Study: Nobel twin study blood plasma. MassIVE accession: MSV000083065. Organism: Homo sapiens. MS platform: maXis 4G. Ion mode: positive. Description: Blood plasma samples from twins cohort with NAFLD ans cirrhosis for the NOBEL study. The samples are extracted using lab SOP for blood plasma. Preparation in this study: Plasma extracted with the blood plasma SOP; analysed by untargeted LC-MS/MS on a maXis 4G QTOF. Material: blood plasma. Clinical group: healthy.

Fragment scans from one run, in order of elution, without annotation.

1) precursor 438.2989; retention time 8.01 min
m/z 104.105: 34 / m/z 133.089: 16 / m/z 208.001: 19 / m/z 266.284: 77 / m/z 267.294: 18 / m/z 284.295: 31 / m/z 290.171: 17 / m/z 367.811: 16 / m/z 392.853: 17 / m/z 438.301: 100

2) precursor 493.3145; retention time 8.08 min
m/z 104.107: 32 / m/z 124.999: 12 / m/z 166.062: 2 / m/z 184.074: 81 / m/z 185.069: 5 / m/z 258.108: 2 / m/z 313.275: 3 / m/z 478.337: 7 / m/z 490.358: 2 / m/z 493.314: 100

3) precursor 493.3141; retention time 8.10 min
m/z 86.095: 4 / m/z 104.107: 30 / m/z 124.998: 5 / m/z 184.074: 70 / m/z 185.075: 3 / m/z 258.111: 2 / m/z 313.273: 2 / m/z 382.683: 2 / m/z 478.333: 5 / m/z 493.314: 100

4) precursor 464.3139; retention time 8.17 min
m/z 173.020: 12 / m/z 184.074: 16 / m/z 291.244: 12 / m/z 292.298: 51 / m/z 293.299: 16 / m/z 310.309: 18 / m/z 423.292: 12 / m/z 446.308: 31 / m/z 447.302: 11 / m/z 464.317: 100

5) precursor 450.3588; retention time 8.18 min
m/z 85.026: 13 / m/z 111.083: 9 / m/z 121.101: 16 / m/z 145.099: 10 / m/z 149.132: 12 / m/z 174.007: 9 / m/z 184.073: 19 / m/z 388.296: 9 / m/z 388.330: 9 / m/z 450.359: 100

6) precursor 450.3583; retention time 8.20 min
m/z 104.109: 18 / m/z 107.084: 20 / m/z 173.022: 19 / m/z 255.208: 16 / m/z 283.060: 18 / m/z 377.867: 16 / m/z 433.180: 22 / m/z 434.175: 19 / m/z 441.700: 15 / m/z 450.359: 100

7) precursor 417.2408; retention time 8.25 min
m/z 147.115: 58 / m/z 155.010: 100 / m/z 184.074: 82 / m/z 241.082: 44 / m/z 245.222: 42 / m/z 263.243: 89 / m/z 285.105: 45 / m/z 371.264: 41 / m/z 415.225: 39 / m/z 415.258: 45

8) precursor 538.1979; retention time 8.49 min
m/z 86.095: 13 / m/z 104.108: 13 / m/z 124.998: 12 / m/z 184.072: 100 / m/z 185.078: 13 / m/z 229.916: 13 / m/z 293.126: 17 / m/z 497.203: 19 / m/z 515.218: 15 / m/z 536.373: 72

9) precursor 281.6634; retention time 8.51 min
m/z 104.108: 20 / m/z 105.111: 8 / m/z 118.921: 17 / m/z 125.002: 18 / m/z 135.922: 17 / m/z 162.948: 14 / m/z 184.072: 53 / m/z 197.919: 8 / m/z 240.101: 100 / m/z 272.161: 9

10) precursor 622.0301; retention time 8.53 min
m/z 184.075: 10 / m/z 227.929: 8 / m/z 247.941: 6 / m/z 269.944: 8 / m/z 274.930: 6 / m/z 455.986: 7 / m/z 540.007: 10 / m/z 619.297: 9 / m/z 620.305: 7 / m/z 622.027: 100

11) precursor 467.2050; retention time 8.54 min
m/z 135.118: 10 / m/z 173.120: 7 / m/z 184.071: 11 / m/z 198.964: 25 / m/z 242.948: 10 / m/z 311.085: 11 / m/z 355.085: 16 / m/z 464.263: 7 / m/z 465.349: 8 / m/z 467.208: 100

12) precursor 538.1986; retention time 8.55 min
m/z 104.108: 24 / m/z 146.961: 13 / m/z 184.076: 100 / m/z 196.076: 28 / m/z 228.930: 20 / m/z 269.080: 13 / m/z 497.208: 14 / m/z 525.377: 13 / m/z 535.391: 20 / m/z 536.373: 48

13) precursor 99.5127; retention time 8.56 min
m/z 76.016: 10 / m/z 83.996: 16 / m/z 87.004: 6 / m/z 88.005: 70 / m/z 89.003: 18 / m/z 94.028: 16 / m/z 96.011: 10 / m/z 97.009: 100 / m/z 98.006: 33

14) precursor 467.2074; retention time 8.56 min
m/z 139.111: 7 / m/z 186.096: 8 / m/z 198.965: 11 / m/z 277.220: 10 / m/z 311.087: 14 / m/z 355.084: 17 / m/z 424.292: 8 / m/z 430.335: 8 / m/z 465.359: 9 / m/z 467.207: 100

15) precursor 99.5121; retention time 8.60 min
m/z 77.999: 7 / m/z 78.890: 4 / m/z 79.001: 12 / m/z 83.996: 4 / m/z 86.914: 3 / m/z 87.003: 22 / m/z 88.004: 100 / m/z 89.952: 8 / m/z 97.011: 38 / m/z 98.006: 41

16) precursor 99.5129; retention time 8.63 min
m/z 76.997: 10 / m/z 85.025: 14 / m/z 87.005: 13 / m/z 88.004: 52 / m/z 93.001: 11 / m/z 93.999: 12 / m/z 96.985: 6 / m/z 97.009: 100 / m/z 98.007: 40

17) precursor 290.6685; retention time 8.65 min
m/z 104.108: 100 / m/z 109.103: 51 / m/z 184.072: 68 / m/z 192.956: 52 / m/z 214.942: 59 / m/z 237.993: 69 / m/z 241.901: 52 / m/z 256.019: 53 / m/z 267.264: 52 / m/z 282.178: 63

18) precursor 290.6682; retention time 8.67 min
m/z 85.102: 33 / m/z 95.087: 38 / m/z 97.099: 24 / m/z 102.090: 32 / m/z 104.108: 36 / m/z 184.073: 100 / m/z 228.979: 23 / m/z 240.099: 44 / m/z 256.010: 30 / m/z 273.163: 21

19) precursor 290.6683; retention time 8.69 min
m/z 104.106: 100 / m/z 112.991: 53 / m/z 125.000: 60 / m/z 162.941: 64 / m/z 184.073: 87 / m/z 192.956: 48 / m/z 240.094: 55 / m/z 268.885: 49 / m/z 281.306: 71 / m/z 282.161: 64

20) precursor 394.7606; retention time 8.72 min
m/z 98.984: 35 / m/z 104.105: 29 / m/z 162.937: 37 / m/z 166.063: 36 / m/z 184.073: 100 / m/z 200.066: 33 / m/z 291.167: 69 / m/z 299.672: 98 / m/z 300.679: 50 / m/z 346.104: 30

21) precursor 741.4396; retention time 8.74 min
m/z 81.071: 3 / m/z 183.103: 4 / m/z 184.072: 9 / m/z 227.092: 4 / m/z 304.798: 4 / m/z 419.198: 4 / m/z 524.366: 4 / m/z 737.502: 7 / m/z 737.838: 4 / m/z 741.441: 100

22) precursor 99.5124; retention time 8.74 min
m/z 75.920: 12 / m/z 78.997: 17 / m/z 88.006: 64 / m/z 89.000: 16 / m/z 96.009: 25 / m/z 97.010: 100 / m/z 98.008: 13

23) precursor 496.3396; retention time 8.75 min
m/z 86.095: 18 / m/z 104.105: 36 / m/z 109.104: 13 / m/z 125.001: 34 / m/z 173.084: 12 / m/z 184.073: 92 / m/z 375.315: 12 / m/z 462.058: 12 / m/z 478.331: 12 / m/z 496.335: 100

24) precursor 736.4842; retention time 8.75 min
m/z 104.104: 29 / m/z 121.063: 23 / m/z 133.090: 23 / m/z 170.025: 20 / m/z 184.072: 62 / m/z 197.078: 22 / m/z 404.808: 22 / m/z 524.378: 29 / m/z 715.216: 23 / m/z 736.483: 100

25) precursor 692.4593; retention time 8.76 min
m/z 84.046: 18 / m/z 165.091: 28 / m/z 184.074: 82 / m/z 205.108: 21 / m/z 224.031: 17 / m/z 233.188: 19 / m/z 243.939: 17 / m/z 277.215: 50 / m/z 494.749: 23 / m/z 692.457: 100

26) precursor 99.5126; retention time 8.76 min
m/z 79.995: 21 / m/z 81.014: 20 / m/z 81.938: 28 / m/z 88.008: 43 / m/z 94.026: 6 / m/z 97.010: 100 / m/z 98.007: 10

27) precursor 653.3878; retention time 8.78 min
m/z 125.000: 3 / m/z 139.072: 3 / m/z 166.095: 4 / m/z 184.071: 4 / m/z 299.829: 3 / m/z 315.135: 4 / m/z 323.023: 3 / m/z 597.379: 2 / m/z 622.044: 2 / m/z 653.388: 100

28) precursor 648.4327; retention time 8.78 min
m/z 121.066: 19 / m/z 129.070: 15 / m/z 133.088: 18 / m/z 184.073: 67 / m/z 233.189: 28 / m/z 277.212: 15 / m/z 305.986: 17 / m/z 471.353: 15 / m/z 646.283: 23 / m/z 648.432: 100

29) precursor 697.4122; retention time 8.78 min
m/z 86.096: 7 / m/z 98.985: 4 / m/z 125.007: 7 / m/z 132.998: 4 / m/z 140.082: 5 / m/z 184.073: 100 / m/z 184.837: 4 / m/z 399.258: 4 / m/z 694.468: 4 / m/z 697.412: 83

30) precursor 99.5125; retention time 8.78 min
m/z 79.997: 18 / m/z 84.944: 13 / m/z 88.006: 61 / m/z 97.009: 100 / m/z 98.008: 20

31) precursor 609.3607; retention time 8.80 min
m/z 155.031: 3 / m/z 184.073: 5 / m/z 199.059: 4 / m/z 278.944: 3 / m/z 315.149: 2 / m/z 433.248: 2 / m/z 547.342: 3 / m/z 580.332: 3 / m/z 606.412: 3 / m/z 609.360: 100

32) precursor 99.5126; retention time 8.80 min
m/z 76.931: 14 / m/z 78.999: 40 / m/z 87.005: 27 / m/z 88.005: 42 / m/z 89.002: 28 / m/z 96.008: 30 / m/z 96.977: 4 / m/z 97.009: 100 / m/z 97.050: 15 / m/z 98.008: 40

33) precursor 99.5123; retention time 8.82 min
m/z 78.998: 16 / m/z 84.992: 6 / m/z 88.003: 33 / m/z 89.001: 15 / m/z 96.007: 20 / m/z 97.010: 100

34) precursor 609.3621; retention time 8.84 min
m/z 162.019: 3 / m/z 162.946: 3 / m/z 171.105: 3 / m/z 184.070: 12 / m/z 203.138: 3 / m/z 211.023: 3 / m/z 349.005: 4 / m/z 362.268: 3 / m/z 466.239: 3 / m/z 609.362: 100

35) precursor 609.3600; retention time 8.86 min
m/z 104.105: 5 / m/z 123.028: 4 / m/z 184.073: 15 / m/z 241.049: 4 / m/z 455.769: 7 / m/z 477.815: 5 / m/z 559.131: 6 / m/z 606.423: 6 / m/z 607.420: 10 / m/z 609.360: 100

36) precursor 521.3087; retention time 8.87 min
m/z 86.098: 6 / m/z 104.107: 33 / m/z 124.998: 12 / m/z 184.073: 100 / m/z 258.111: 4 / m/z 341.308: 6 / m/z 447.284: 4 / m/z 506.361: 5 / m/z 519.268: 4 / m/z 521.311: 61

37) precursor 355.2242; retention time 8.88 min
m/z 99.079: 11 / m/z 115.042: 15 / m/z 133.102: 12 / m/z 145.097: 11 / m/z 183.115: 10 / m/z 215.093: 11 / m/z 225.999: 10 / m/z 264.267: 20 / m/z 331.309: 12 / m/z 355.225: 100

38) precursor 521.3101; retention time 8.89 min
m/z 86.096: 7 / m/z 104.106: 23 / m/z 125.000: 8 / m/z 184.074: 89 / m/z 192.966: 3 / m/z 258.112: 5 / m/z 447.287: 3 / m/z 506.370: 8 / m/z 518.411: 3 / m/z 521.308: 100

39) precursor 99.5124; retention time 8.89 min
m/z 78.999: 9 / m/z 79.998: 20 / m/z 87.015: 9 / m/z 88.003: 56 / m/z 89.003: 18 / m/z 96.011: 9 / m/z 97.010: 100 / m/z 98.009: 23

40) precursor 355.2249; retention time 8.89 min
m/z 86.097: 18 / m/z 124.999: 18 / m/z 149.096: 22 / m/z 153.099: 23 / m/z 243.211: 18 / m/z 260.943: 22 / m/z 265.142: 18 / m/z 315.252: 22 / m/z 332.323: 20 / m/z 355.228: 100

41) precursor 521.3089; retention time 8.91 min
m/z 86.097: 3 / m/z 104.107: 34 / m/z 125.001: 14 / m/z 184.073: 76 / m/z 341.299: 3 / m/z 389.802: 3 / m/z 498.761: 3 / m/z 506.373: 5 / m/z 519.406: 4 / m/z 521.309: 100

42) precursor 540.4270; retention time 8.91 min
m/z 123.081: 8 / m/z 184.071: 15 / m/z 185.074: 8 / m/z 283.265: 35 / m/z 340.323: 42 / m/z 341.323: 12 / m/z 498.495: 13 / m/z 507.498: 9 / m/z 537.396: 8 / m/z 540.432: 100

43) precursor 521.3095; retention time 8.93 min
m/z 104.107: 43 / m/z 105.112: 4 / m/z 184.073: 100 / m/z 475.220: 5 / m/z 483.964: 8 / m/z 498.491: 5 / m/z 506.348: 9 / m/z 507.350: 5 / m/z 519.327: 6 / m/z 521.309: 56

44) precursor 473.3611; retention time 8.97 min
m/z 115.862: 13 / m/z 149.135: 15 / m/z 184.077: 14 / m/z 194.085: 15 / m/z 207.212: 15 / m/z 244.910: 13 / m/z 377.265: 33 / m/z 385.305: 14 / m/z 437.339: 31 / m/z 473.358: 100

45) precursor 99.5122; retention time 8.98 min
m/z 78.998: 11 / m/z 87.005: 18 / m/z 88.005: 52 / m/z 89.005: 21 / m/z 97.010: 100 / m/z 98.010: 34

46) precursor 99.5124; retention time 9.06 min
m/z 78.999: 22 / m/z 87.003: 41 / m/z 88.004: 66 / m/z 96.010: 10 / m/z 97.008: 100 / m/z 98.007: 55

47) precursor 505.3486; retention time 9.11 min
m/z 133.100: 13 / m/z 143.095: 13 / m/z 184.072: 25 / m/z 213.093: 15 / m/z 220.965: 13 / m/z 245.153: 18 / m/z 301.201: 14 / m/z 443.836: 14 / m/z 452.335: 13 / m/z 505.352: 100

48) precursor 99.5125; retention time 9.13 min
m/z 78.999: 22 / m/z 79.023: 8 / m/z 79.997: 7 / m/z 83.998: 7 / m/z 84.995: 7 / m/z 85.025: 5 / m/z 87.004: 16 / m/z 88.004: 26 / m/z 89.003: 14 / m/z 97.010: 100

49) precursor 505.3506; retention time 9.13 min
m/z 119.092: 12 / m/z 161.134: 15 / m/z 163.149: 10 / m/z 193.069: 10 / m/z 245.153: 14 / m/z 283.190: 42 / m/z 284.192: 16 / m/z 319.223: 12 / m/z 503.348: 18 / m/z 505.349: 100

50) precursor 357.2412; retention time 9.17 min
m/z 76.027: 8 / m/z 80.943: 7 / m/z 117.957: 13 / m/z 123.037: 7 / m/z 195.067: 7 / m/z 230.202: 7 / m/z 298.967: 8 / m/z 329.080: 7 / m/z 355.278: 9 / m/z 357.242: 100

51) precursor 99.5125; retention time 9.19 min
m/z 78.998: 10 / m/z 82.995: 15 / m/z 87.003: 39 / m/z 88.003: 93 / m/z 89.002: 26 / m/z 96.006: 11 / m/z 97.010: 100 / m/z 98.010: 11

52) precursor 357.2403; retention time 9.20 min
m/z 115.967: 13 / m/z 120.089: 10 / m/z 201.166: 10 / m/z 205.195: 10 / m/z 252.122: 9 / m/z 293.297: 9 / m/z 303.261: 9 / m/z 334.884: 9 / m/z 355.280: 21 / m/z 357.238: 100

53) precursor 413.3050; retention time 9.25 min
m/z 124.998: 11 / m/z 161.096: 9 / m/z 180.959: 8 / m/z 184.074: 12 / m/z 189.124: 10 / m/z 245.145: 8 / m/z 277.213: 17 / m/z 367.297: 9 / m/z 411.228: 9 / m/z 413.305: 100

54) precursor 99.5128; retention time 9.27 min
m/z 78.998: 25 / m/z 79.996: 14 / m/z 88.003: 42 / m/z 88.999: 9 / m/z 96.009: 36 / m/z 96.034: 13 / m/z 96.860: 6 / m/z 97.010: 100 / m/z 98.009: 38

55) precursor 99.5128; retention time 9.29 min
m/z 78.997: 19 / m/z 79.017: 12 / m/z 87.007: 12 / m/z 88.005: 100 / m/z 89.002: 28 / m/z 93.003: 20 / m/z 96.009: 23 / m/z 97.009: 96 / m/z 97.997: 8 / m/z 98.012: 10

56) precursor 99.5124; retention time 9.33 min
m/z 79.000: 27 / m/z 79.997: 8 / m/z 87.002: 13 / m/z 88.005: 87 / m/z 88.999: 14 / m/z 92.951: 7 / m/z 93.004: 8 / m/z 97.010: 100 / m/z 97.034: 9 / m/z 98.006: 25

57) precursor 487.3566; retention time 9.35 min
m/z 95.089: 6 / m/z 184.081: 14 / m/z 187.154: 5 / m/z 245.108: 5 / m/z 292.246: 5 / m/z 299.266: 7 / m/z 405.371: 6 / m/z 412.340: 5 / m/z 485.325: 20 / m/z 487.358: 100

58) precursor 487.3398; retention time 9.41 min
m/z 319.267: 14 / m/z 389.344: 14 / m/z 403.359: 18 / m/z 407.359: 13 / m/z 413.346: 20 / m/z 431.350: 15 / m/z 449.365: 28 / m/z 485.319: 14 / m/z 485.355: 13 / m/z 487.340: 100

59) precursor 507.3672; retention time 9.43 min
m/z 139.113: 24 / m/z 184.073: 18 / m/z 198.963: 20 / m/z 215.148: 17 / m/z 264.272: 15 / m/z 277.227: 19 / m/z 371.266: 31 / m/z 442.342: 17 / m/z 505.347: 83 / m/z 507.362: 100

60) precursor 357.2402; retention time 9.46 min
m/z 81.070: 2 / m/z 125.136: 3 / m/z 133.104: 3 / m/z 157.098: 4 / m/z 160.123: 3 / m/z 317.170: 3 / m/z 317.246: 4 / m/z 335.201: 3 / m/z 355.241: 11 / m/z 357.242: 100
